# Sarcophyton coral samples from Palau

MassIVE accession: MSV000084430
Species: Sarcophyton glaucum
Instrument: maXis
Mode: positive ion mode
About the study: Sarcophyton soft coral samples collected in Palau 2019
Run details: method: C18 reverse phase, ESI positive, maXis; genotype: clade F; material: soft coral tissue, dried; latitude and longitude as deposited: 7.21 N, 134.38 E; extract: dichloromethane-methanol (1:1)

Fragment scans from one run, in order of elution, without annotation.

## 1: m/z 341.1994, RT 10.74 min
107.054 | 4.1
339.183 | 13.5
341.198 | 100.0

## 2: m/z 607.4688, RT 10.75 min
133.078 | 1.0
135.094 | 1.8
186.132 | 1.0
296.321 | 1.7
323.189 | 8.6
324.191 | 1.5
325.204 | 1.3
348.279 | 3.3
349.282 | 1.1
350.232 | 2.3
351.240 | 1.0
353.201 | 1.0
355.216 | 4.9
604.429 | 1.0
604.523 | 8.6
605.465 | 4.1
605.527 | 3.2
607.469 | 100.0

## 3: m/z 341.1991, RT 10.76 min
123.015 | 4.5
149.073 | 7.9
241.103 | 4.1
268.207 | 3.6
323.110 | 3.8
339.180 | 6.6
341.199 | 100.0

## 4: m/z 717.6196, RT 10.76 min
90.009 | 4.9
108.021 | 30.2
109.074 | 2.2
334.297 | 3.3
349.189 | 3.5
352.312 | 100.0
353.315 | 20.2
354.322 | 2.8
398.303 | 8.1
399.302 | 3.0
416.313 | 76.3
417.313 | 18.3
418.309 | 4.0
579.431 | 5.5
714.520 | 2.3
714.578 | 2.3
715.534 | 2.1
715.581 | 2.9

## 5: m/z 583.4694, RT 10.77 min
266.269 | 4.8
280.253 | 1.6
284.284 | 1.7
308.283 | 1.7
325.206 | 5.3
326.213 | 2.0
326.297 | 1.9
327.219 | 13.2
328.223 | 2.2
546.519 | 2.2
564.528 | 4.6
565.539 | 1.7
566.551 | 1.5
580.439 | 12.5
580.635 | 3.0
581.273 | 1.6
581.451 | 28.6
583.469 | 100.0

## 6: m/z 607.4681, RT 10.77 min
149.109 | 4.0
186.130 | 6.3
239.110 | 5.1
296.318 | 6.2
321.172 | 4.5
323.192 | 10.4
324.192 | 5.8
327.220 | 4.1
348.278 | 50.9
349.203 | 3.8
349.285 | 9.4
350.240 | 9.1
352.244 | 6.7
355.215 | 31.7
604.526 | 84.2
605.466 | 15.1
605.528 | 50.1
607.471 | 100.0

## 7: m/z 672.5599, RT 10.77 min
90.008 | 4.2
108.021 | 20.9
334.298 | 12.1
335.303 | 5.8
352.312 | 100.0
353.315 | 29.2
416.310 | 45.5
417.317 | 7.8
418.315 | 7.0
435.358 | 5.0
474.389 | 6.3
604.529 | 47.5
605.534 | 19.2
606.535 | 13.7
609.473 | 4.3
669.542 | 13.3
669.586 | 10.8
670.544 | 16.1

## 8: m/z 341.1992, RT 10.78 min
211.130 | 3.7
339.182 | 15.8
341.200 | 100.0

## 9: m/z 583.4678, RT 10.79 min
266.270 | 37.7
280.250 | 18.3
282.267 | 14.3
284.281 | 25.6
300.278 | 11.7
308.285 | 24.0
325.203 | 10.5
326.296 | 7.8
327.219 | 23.2
328.224 | 6.8
546.522 | 32.7
547.524 | 10.8
564.531 | 59.7
565.536 | 21.8
566.546 | 17.0
580.439 | 41.4
581.449 | 63.5
583.467 | 100.0

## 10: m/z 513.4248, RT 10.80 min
97.072 | 5.1
119.059 | 4.4
123.092 | 3.7
209.063 | 3.7
228.213 | 6.3
256.249 | 30.0
257.255 | 4.5
282.269 | 5.1
283.250 | 25.0
284.262 | 7.0
321.156 | 3.9
353.180 | 3.6
356.380 | 13.7
510.199 | 3.7
510.595 | 4.2
511.194 | 4.1
513.424 | 100.0

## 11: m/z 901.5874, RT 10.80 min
531.237 | 10.0
532.240 | 4.0
559.233 | 7.6
560.234 | 3.2
563.264 | 14.3
564.268 | 4.4
590.255 | 3.6
591.259 | 100.0
592.262 | 40.4
593.264 | 8.3
622.278 | 9.5
623.286 | 29.4
624.288 | 10.7
625.277 | 3.9
869.562 | 16.8
870.565 | 10.9
871.572 | 3.2
901.588 | 29.8

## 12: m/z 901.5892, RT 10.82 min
531.238 | 11.0
532.239 | 5.3
559.233 | 10.2
560.233 | 4.1
563.265 | 12.5
564.263 | 5.4
590.252 | 3.9
591.259 | 100.0
592.263 | 40.5
593.266 | 10.2
622.277 | 9.0
623.284 | 29.5
624.290 | 9.3
625.271 | 5.2
869.561 | 15.8
870.567 | 11.7
871.565 | 2.7
901.589 | 32.4

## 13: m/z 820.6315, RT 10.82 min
184.056 | 0.7
390.324 | 0.6
752.557 | 0.6
753.545 | 0.5
759.541 | 0.6
817.576 | 0.8
817.635 | 1.4
818.610 | 1.5
818.669 | 0.8
820.631 | 100.0

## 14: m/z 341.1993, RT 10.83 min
83.057 | 6.3
123.089 | 7.0
161.074 | 5.5
339.177 | 14.3
341.200 | 100.0

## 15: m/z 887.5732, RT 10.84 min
531.237 | 12.0
532.240 | 4.6
548.241 | 4.0
549.248 | 8.5
550.251 | 2.7
559.233 | 9.0
560.238 | 3.3
591.259 | 100.0
592.262 | 41.6
593.265 | 8.0
608.262 | 13.9
609.269 | 50.8
610.273 | 19.3
611.277 | 4.4
820.632 | 2.6
869.560 | 11.2
870.565 | 8.2
887.573 | 25.4

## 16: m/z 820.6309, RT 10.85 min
83.057 | 0.8
146.958 | 0.7
184.052 | 0.6
224.185 | 0.7
383.360 | 0.9
496.314 | 1.1
586.515 | 0.6
613.559 | 0.7
635.531 | 0.8
752.550 | 2.9
753.563 | 1.3
759.538 | 2.3
760.526 | 0.7
761.536 | 0.9
817.586 | 1.5
817.638 | 1.7
818.610 | 3.9
820.632 | 100.0

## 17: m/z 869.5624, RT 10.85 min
104.082 | 2.3
533.252 | 39.9
534.257 | 15.3
535.263 | 3.8
591.260 | 62.5
592.266 | 59.4
593.275 | 100.0
594.278 | 33.0
595.280 | 4.2
867.751 | 2.5
869.563 | 96.9

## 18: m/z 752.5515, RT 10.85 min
133.079 | 1.7
204.094 | 1.4
337.227 | 1.5
361.267 | 6.9
362.267 | 1.9
389.301 | 1.8
392.285 | 1.5
467.323 | 1.4
496.304 | 46.6
497.308 | 16.7
498.297 | 5.0
587.528 | 1.9
687.583 | 1.7
731.630 | 1.4
749.561 | 3.6
749.624 | 2.3
750.517 | 2.7
752.549 | 100.0

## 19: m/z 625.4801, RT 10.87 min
279.217 | 6.1
309.208 | 100.0
310.212 | 20.6
311.214 | 3.1
369.232 | 10.0
540.005 | 4.7
565.457 | 17.2
566.460 | 7.8
567.465 | 2.5
622.028 | 32.4
623.031 | 9.8
623.463 | 5.7
625.481 | 7.2

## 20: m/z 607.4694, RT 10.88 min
149.027 | 4.2
221.067 | 6.8
239.080 | 7.7
281.041 | 6.0
284.999 | 7.2
299.049 | 9.8
301.199 | 3.4
323.188 | 12.0
348.276 | 4.1
352.252 | 8.2
355.061 | 15.6
356.063 | 9.8
400.979 | 3.3
418.994 | 4.1
604.531 | 10.3
605.459 | 10.6
605.507 | 10.6
607.468 | 100.0

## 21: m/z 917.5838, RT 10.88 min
158.941 | 4.4
551.264 | 100.0
552.270 | 47.8
553.270 | 14.8
607.256 | 10.5
625.224 | 6.4
639.286 | 42.5
640.285 | 20.3
641.262 | 17.9
643.233 | 6.1
830.591 | 7.9
831.583 | 6.9
885.555 | 4.6
913.659 | 4.7
913.751 | 4.6
915.619 | 4.4
915.678 | 8.4
917.583 | 51.8

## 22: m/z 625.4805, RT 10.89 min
279.217 | 5.6
309.208 | 100.0
310.211 | 21.5
311.212 | 2.1
369.232 | 8.8
370.237 | 2.7
565.457 | 16.1
566.462 | 6.4
622.029 | 10.9
623.034 | 2.9
623.466 | 2.0
625.478 | 3.5

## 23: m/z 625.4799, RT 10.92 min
279.217 | 4.1
309.208 | 100.0
310.210 | 18.7
311.209 | 3.1
369.233 | 11.0
475.994 | 2.9
477.989 | 2.7
540.005 | 8.9
541.005 | 3.0
555.431 | 2.6
558.013 | 3.4
565.457 | 22.9
566.461 | 7.8
567.466 | 3.0
622.029 | 63.0
623.031 | 17.2
623.464 | 10.5
625.484 | 7.7

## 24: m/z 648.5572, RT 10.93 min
95.058 | 4.1
135.093 | 3.7
147.092 | 3.8
161.112 | 5.4
173.111 | 3.8
265.091 | 4.8
269.206 | 4.9
287.222 | 6.7
330.270 | 17.9
331.269 | 6.9
332.282 | 12.2
394.269 | 66.3
395.274 | 16.3
563.443 | 6.6
586.515 | 100.0
587.521 | 30.1
645.525 | 7.8
646.505 | 5.5

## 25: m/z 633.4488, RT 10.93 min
145.081 | 2.0
233.060 | 2.2
265.091 | 100.0
266.095 | 12.6
267.102 | 2.7
307.193 | 3.5
376.250 | 11.9
377.256 | 3.4
378.267 | 3.4
563.441 | 39.7
564.446 | 20.5
565.448 | 6.1
630.494 | 2.3
631.491 | 5.9
633.449 | 55.7

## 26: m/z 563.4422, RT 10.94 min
109.075 | 1.1
119.061 | 1.3
121.077 | 1.0
133.079 | 1.0
161.111 | 1.1
203.160 | 1.0
262.237 | 1.5
285.208 | 1.0
305.197 | 2.6
307.192 | 15.2
308.196 | 4.6
309.203 | 1.0
410.362 | 1.2
560.526 | 3.6
561.381 | 1.9
561.450 | 3.3
561.518 | 2.2
563.442 | 100.0

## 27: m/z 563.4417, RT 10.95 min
109.077 | 0.7
119.060 | 1.2
121.075 | 0.9
123.095 | 1.1
131.062 | 1.1
133.077 | 1.0
159.095 | 0.9
161.111 | 1.1
183.098 | 1.0
185.114 | 0.9
262.239 | 1.5
307.192 | 20.8
308.195 | 2.9
309.208 | 0.9
560.517 | 2.2
561.357 | 1.3
561.447 | 2.7
563.442 | 100.0

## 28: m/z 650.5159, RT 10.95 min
109.075 | 1.6
137.057 | 1.8
145.081 | 1.5
169.053 | 2.2
269.213 | 2.3
330.270 | 8.9
332.285 | 3.3
394.269 | 21.7
395.271 | 6.6
396.272 | 1.5
563.438 | 4.5
564.440 | 1.7
581.445 | 1.5
586.515 | 36.7
587.517 | 16.9
588.527 | 2.9
647.475 | 1.5
650.516 | 100.0

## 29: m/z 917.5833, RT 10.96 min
503.241 | 6.9
521.254 | 8.1
552.274 | 11.4
553.268 | 5.0
565.243 | 11.8
579.260 | 33.2
580.265 | 15.0
606.246 | 7.0
607.255 | 25.8
608.260 | 9.8
639.282 | 72.6
640.286 | 30.4
641.288 | 8.0
799.559 | 8.8
885.559 | 45.1
886.558 | 32.8
887.568 | 5.7
917.584 | 100.0

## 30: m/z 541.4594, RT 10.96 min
95.058 | 25.2
105.044 | 49.8
107.059 | 33.0
119.059 | 39.2
121.076 | 43.5
133.077 | 46.6
135.095 | 40.0
137.073 | 25.7
145.078 | 49.1
147.095 | 57.8
159.095 | 54.8
161.111 | 100.0
173.112 | 44.5
187.129 | 39.8
201.148 | 25.5
267.195 | 27.9
285.211 | 45.7
286.213 | 27.2
